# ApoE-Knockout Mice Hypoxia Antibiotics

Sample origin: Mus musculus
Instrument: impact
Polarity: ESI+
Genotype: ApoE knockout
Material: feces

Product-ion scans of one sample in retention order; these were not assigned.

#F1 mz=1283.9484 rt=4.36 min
104.1062 / 8
184.0734 / 100
185.0776 / 8
186.0794 / 2
506.3601 / 3
524.3712 / 33
525.3734 / 13
526.3753 / 2
538.3845 / 2
546.3491 / 4
758.5662 / 7
759.5674 / 6
760.5839 / 24
761.5873 / 13
762.5909 / 3
1281.9294 / 5
1283.9480 / 15

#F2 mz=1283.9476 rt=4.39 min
86.0951 / 3
104.1069 / 11
143.0105 / 2
184.0733 / 100
185.0759 / 5
186.0791 / 2
487.2782 / 6
524.3707 / 44
525.3754 / 12
526.3788 / 2
546.3492 / 9
547.3519 / 3
758.5670 / 12
759.5712 / 6
760.5833 / 23
761.5873 / 11
762.5842 / 5
863.7030 / 2
1281.9341 / 3
1283.9431 / 13

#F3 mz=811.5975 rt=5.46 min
86.0934 / 4
124.9994 / 4
146.9803 / 14
184.0741 / 100
185.0777 / 11
186.0782 / 4
207.9969 / 2
605.5453 / 2
625.5173 / 4
626.5092 / 2
627.5326 / 7
749.5018 / 3
751.5242 / 4
752.5367 / 2
753.5356 / 2
808.5813 / 5
811.6026 / 2

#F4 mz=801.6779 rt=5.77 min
84.0907 / 6
97.0614 / 11
98.0611 / 7
109.0650 / 16
146.9836 / 7
147.1143 / 6
162.9567 / 8
184.0740 / 100
185.0765 / 14
299.2430 / 12
301.2258 / 6
326.3098 / 22
327.3102 / 6
383.3281 / 10
401.3396 / 63
402.3441 / 15
403.3381 / 6
521.5171 / 10
538.5184 / 54
539.5230 / 41
540.5237 / 9
621.4870 / 8

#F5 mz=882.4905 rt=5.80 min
102.0934 / 9
104.1056 / 12
105.1152 / 7
146.9818 / 10
149.8807 / 6
184.0720 / 6
228.8972 / 6
246.8964 / 5
265.2205 / 5
283.0242 / 10
288.9791 / 5
303.9790 / 7
305.9805 / 100
306.9800 / 18
324.0169 / 8
337.2693 / 6
545.1951 / 6
577.5110 / 5
603.5493 / 5
605.5301 / 7
606.5029 / 6
880.4849 / 7

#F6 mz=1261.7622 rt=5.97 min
126.0540 / 7
138.0562 / 5
144.0650 / 10
168.0672 / 8
184.0747 / 4
186.0763 / 44
204.0867 / 100
205.0920 / 18
206.0918 / 4
282.2789 / 3
305.9836 / 3
366.1390 / 98
367.1435 / 21
368.1425 / 4
528.2029 / 4
554.5146 / 3
555.5102 / 4
572.5185 / 5
573.5225 / 4
756.5333 / 4
782.5626 / 7
783.5749 / 3

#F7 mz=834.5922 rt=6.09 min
86.1002 / 6
125.0028 / 6
134.1112 / 5
146.9803 / 19
150.0783 / 6
184.0215 / 8
184.0742 / 100
469.2631 / 6
550.3500 / 6
575.5143 / 6
627.5424 / 8
649.5229 / 29
651.5278 / 13
652.5248 / 9
653.6220 / 7
772.4951 / 9
773.5068 / 7
775.5200 / 11
777.5645 / 8
778.6139 / 10
832.5781 / 17
834.5933 / 12

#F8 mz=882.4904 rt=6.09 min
104.1078 / 6
108.0903 / 6
137.1283 / 6
164.9934 / 6
184.0433 / 5
220.8954 / 5
283.0133 / 7
283.9955 / 5
303.9879 / 7
305.8365 / 6
305.9812 / 100
306.7883 / 6
306.9817 / 13
314.2838 / 6
415.0268 / 6
578.5262 / 6
578.5646 / 6
605.5493 / 7
606.5449 / 6
649.9254 / 5
880.4833 / 14
882.4979 / 27

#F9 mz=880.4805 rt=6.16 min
104.1040 / 19
176.9803 / 6
184.0766 / 15
246.9164 / 7
268.0006 / 10
283.9973 / 26
284.9554 / 8
303.9880 / 10
305.9804 / 100
306.9813 / 16
322.0217 / 9
427.2662 / 6
441.2422 / 6
479.1738 / 6
539.6208 / 6
575.5118 / 8
577.5084 / 9
579.5308 / 6
603.5253 / 8
682.1830 / 6
751.5185 / 8
880.4865 / 14

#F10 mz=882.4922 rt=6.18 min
104.0924 / 6
146.9836 / 13
183.2096 / 6
209.2244 / 5
247.2419 / 5
283.0187 / 7
305.9126 / 6
305.9809 / 100
306.0843 / 5
306.9808 / 20
307.9808 / 10
504.1463 / 5
575.3744 / 6
577.5182 / 6
597.4061 / 5
600.2667 / 6
603.5338 / 5
751.5344 / 7
782.5392 / 7
879.6450 / 5
880.4752 / 8
882.4879 / 23

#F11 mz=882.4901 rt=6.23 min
102.0912 / 10
104.1077 / 6
184.0739 / 8
206.0512 / 6
227.1815 / 5
239.2445 / 6
246.9061 / 8
288.9831 / 7
305.9372 / 9
305.9799 / 100
306.9832 / 31
307.9758 / 10
323.0114 / 5
343.9987 / 6
386.1628 / 6
578.5295 / 8
579.5419 / 5
605.5633 / 7
606.5668 / 6
780.5681 / 6
880.4722 / 8
882.4930 / 16

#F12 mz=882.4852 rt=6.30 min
104.1063 / 9
105.1028 / 5
167.0719 / 4
183.2096 / 4
184.0732 / 13
204.0912 / 5
246.9031 / 5
266.9977 / 5
268.0041 / 7
269.0113 / 4
289.9821 / 4
303.9911 / 6
305.9803 / 100
306.9774 / 22
307.6785 / 4
307.9803 / 8
316.9054 / 4
399.1331 / 4
605.5548 / 5
682.1623 / 5
880.4777 / 9
882.4970 / 10

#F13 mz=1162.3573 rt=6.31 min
146.9814 / 37
147.9852 / 10
184.0725 / 100
198.0918 / 9
597.4855 / 23
598.4977 / 8
599.4785 / 17
623.5082 / 10
721.4797 / 21
722.4728 / 10
723.4910 / 32
759.5572 / 10
760.5811 / 13
762.5903 / 14
774.5970 / 8
780.5529 / 46
781.5541 / 32
782.5684 / 94
783.5746 / 32
784.5728 / 28
806.5657 / 16
809.5942 / 9

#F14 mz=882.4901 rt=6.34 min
104.1054 / 11
166.9380 / 4
184.0750 / 6
191.1290 / 5
211.0020 / 5
246.9132 / 5
247.9061 / 5
264.9256 / 5
265.2433 / 5
270.1272 / 6
305.9807 / 100
306.9802 / 21
307.9818 / 7
500.3394 / 5
525.1691 / 6
547.0383 / 5
554.5158 / 5
576.5049 / 7
578.5107 / 6
723.4734 / 5
880.4944 / 19
882.4874 / 15

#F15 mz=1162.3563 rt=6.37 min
146.9821 / 48
184.0736 / 100
185.0783 / 15
198.0929 / 10
597.4824 / 22
599.5078 / 23
600.5018 / 8
721.4709 / 17
722.4949 / 10
723.4946 / 30
725.4810 / 9
756.5619 / 9
758.5725 / 11
759.5767 / 8
760.5804 / 20
776.5983 / 12
780.5524 / 41
781.5555 / 17
782.5621 / 85
783.5706 / 30
784.5701 / 15
808.5749 / 16

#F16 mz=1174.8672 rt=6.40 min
146.9840 / 32
184.0731 / 100
577.5200 / 21
624.5110 / 12
721.4672 / 15
723.4937 / 13
745.4700 / 13
749.4516 / 15
749.5003 / 11
758.5640 / 13
760.5825 / 19
761.5760 / 12
780.5547 / 21
781.5602 / 12
782.5673 / 45
783.4839 / 12
783.5715 / 44
784.5744 / 21
806.5634 / 19
807.5807 / 15
808.5820 / 26
810.6090 / 11

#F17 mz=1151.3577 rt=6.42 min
146.9813 / 14
184.0738 / 100
185.0782 / 11
186.0819 / 5
198.0882 / 8
599.5081 / 6
721.4749 / 7
723.4905 / 10
724.4850 / 7
725.5063 / 4
756.5428 / 9
758.5563 / 10
759.5729 / 4
760.5766 / 18
761.5789 / 9
762.5945 / 6
768.5601 / 4
780.4567 / 4
780.5543 / 8
781.5587 / 5
782.5660 / 19
783.5700 / 5

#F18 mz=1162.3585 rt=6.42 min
86.0962 / 9
146.9816 / 14
184.0738 / 100
185.0768 / 6
186.0821 / 7
198.0883 / 9
577.5275 / 6
597.4846 / 10
599.5030 / 12
721.4715 / 7
723.4833 / 22
724.5067 / 11
758.5735 / 9
760.5879 / 7
761.5850 / 6
780.5506 / 26
781.5483 / 16
782.5654 / 55
783.5685 / 18
784.5880 / 12
785.5789 / 6
808.5822 / 9

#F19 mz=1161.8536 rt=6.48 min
86.0974 / 12
146.9815 / 19
184.0740 / 100
575.5007 / 6
577.5220 / 8
597.4802 / 12
598.4877 / 8
599.4991 / 10
600.5162 / 11
721.4745 / 11
723.4829 / 25
724.4868 / 13
725.5021 / 7
758.5527 / 8
760.5814 / 12
780.5521 / 27
781.5584 / 14
782.5631 / 68
783.5727 / 20
784.5806 / 17
808.5756 / 11
811.6019 / 8

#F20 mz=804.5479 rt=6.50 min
81.0734 / 4
86.0955 / 5
109.0983 / 6
146.9816 / 65
184.0738 / 100
185.0781 / 6
205.1906 / 5
465.2356 / 5
599.5023 / 6
601.5237 / 7
603.5328 / 9
621.4860 / 18
622.4915 / 7
623.5020 / 32
624.5027 / 15
625.5004 / 8
745.4758 / 9
747.4332 / 5
747.4937 / 21
748.4944 / 8
749.5096 / 10
804.5480 / 6

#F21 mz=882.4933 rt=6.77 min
86.0974 / 6
102.0873 / 6
104.1065 / 6
120.0980 / 6
126.8285 / 6
200.9935 / 5
248.2512 / 7
268.0040 / 6
269.0025 / 6
283.0189 / 11
285.0067 / 5
303.9870 / 9
305.9803 / 100
306.9812 / 14
307.9710 / 5
349.2934 / 5
518.1614 / 5
697.5181 / 5
783.6257 / 5
811.6051 / 5
880.4849 / 8
882.4967 / 27

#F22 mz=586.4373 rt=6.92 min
163.1059 / 8
226.0847 / 6
282.1585 / 12
299.1390 / 8
300.1174 / 7
306.1281 / 12
331.1351 / 7
362.1873 / 16
363.1918 / 12
413.9748 / 6
418.2494 / 61
419.2532 / 18
437.7893 / 8
474.2294 / 6
474.3121 / 100
475.3182 / 27
476.3191 / 13
530.3780 / 46
531.3029 / 8
531.3803 / 13
558.0132 / 5
586.4437 / 6

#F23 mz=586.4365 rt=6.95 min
109.8906 / 5
183.0935 / 5
197.0131 / 4
207.2008 / 5
282.1662 / 7
294.0968 / 5
306.0936 / 5
306.1310 / 6
362.1914 / 18
418.1543 / 5
418.2498 / 51
419.2492 / 10
474.3128 / 100
475.1271 / 4
475.3138 / 24
476.3225 / 8
530.3741 / 36
531.3778 / 12
532.3741 / 6
558.0081 / 9
559.9918 / 5
586.4415 / 7

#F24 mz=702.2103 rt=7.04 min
167.0582 / 14
223.0632 / 47
224.0650 / 11
225.0441 / 29
281.0500 / 13
285.0089 / 35
299.0623 / 58
300.0606 / 11
301.0593 / 12
303.0189 / 19
341.0169 / 10
355.0684 / 100
356.0717 / 33
357.0673 / 27
359.0288 / 47
360.0286 / 14
361.0260 / 12
371.0999 / 23
372.1020 / 10
373.0786 / 24
429.0895 / 21
430.0890 / 18

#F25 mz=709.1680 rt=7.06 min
86.0843 / 12
104.1089 / 9
151.0338 / 9
177.1072 / 10
184.0721 / 100
185.0760 / 10
226.0421 / 9
233.1844 / 11
237.2586 / 11
239.1580 / 9
263.2424 / 9
264.8539 / 9
299.0520 / 9
355.0679 / 13
362.0414 / 12
363.0245 / 10
417.2116 / 10
433.2548 / 9
640.4655 / 9
645.6062 / 9
707.1707 / 19
709.1667 / 17

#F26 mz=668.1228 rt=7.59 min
131.0730 / 22
313.2022 / 23
331.2097 / 36
389.2503 / 99
430.2888 / 22
438.2836 / 22
448.3019 / 29
467.8224 / 57
496.8227 / 32
505.3364 / 27
516.3453 / 26
516.8499 / 23
545.3721 / 26
554.3717 / 24
563.3735 / 41
564.3779 / 39
583.2973 / 26
612.9536 / 22
621.4119 / 69
622.4233 / 27
666.5606 / 32
668.1247 / 100

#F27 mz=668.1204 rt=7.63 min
115.0750 / 37
117.0908 / 48
175.1363 / 39
313.1957 / 41
331.2041 / 32
351.2238 / 29
380.2481 / 38
389.2506 / 65
410.2680 / 26
438.2881 / 29
447.2989 / 36
496.3235 / 33
496.8441 / 26
505.3327 / 38
506.3399 / 38
525.3627 / 27
526.3663 / 30
563.3774 / 43
564.3887 / 37
600.5754 / 34
621.4135 / 55
668.1216 / 100

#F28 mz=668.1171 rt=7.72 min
117.0857 / 16
175.1316 / 19
186.1305 / 16
293.1824 / 14
313.1973 / 34
331.2108 / 19
378.1745 / 15
389.2494 / 21
409.2679 / 20
438.2823 / 28
447.2946 / 44
467.8118 / 23
496.3352 / 30
496.8266 / 14
505.3326 / 60
506.3336 / 29
554.8766 / 14
563.3791 / 30
602.5068 / 17
621.4306 / 14
664.5604 / 16
668.1168 / 100
